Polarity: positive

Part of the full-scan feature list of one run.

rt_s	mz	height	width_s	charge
251	657.402	3.5e4	3	-
251	779.486	3.4e4	1	-
251	570.348	3.4e4	2	-
251	789.284	3.2e4	2	-
251	565.784	3.2e4	2	-
251	566.775	3.2e4	2	-
251	566.063	3.0e4	3	-
251	980.606	2.9e4	1	-
251	564.623	2.6e4	2	-
251	991.361	2.3e4	1	-
252	575.639	7.6e4	2	-
252	668.089	7.1e4	2	1
252	574.786	6.4e4	2	-
252	578.784	6.3e4	2	-
252	569.491	6.1e4	3	-
252	666.921	6.0e4	2	3
252	572.639	5.8e4	2	-
252	582.638	5.3e4	3	-
252	575.924	5.1e4	3	-
252	575.216	5.0e4	2	-
252	674.915	4.9e4	3	3
252	572.784	4.4e4	3	-
252	579.484	4.2e4	2	-
252	797.691	4.2e4	2	-
252	569.915	4.1e4	2	-
252	574.084	4.0e4	2	-
252	566.205	3.8e4	2	-
252	568.229	3.8e4	2	-
252	671.750	3.7e4	2	2
252	580.802	3.6e4	3	-
252	576.633	3.5e4	2	-
252	664.910	3.4e4	2	-
252	672.593	3.3e4	1	-
252	788.688	3.3e4	2	-
252	678.751	3.2e4	3	-
252	572.353	3.1e4	2	-
252	566.920	2.9e4	2	-
252	665.734	2.8e4	2	-
252	584.635	2.7e4	2	-
252	797.097	2.7e4	2	-
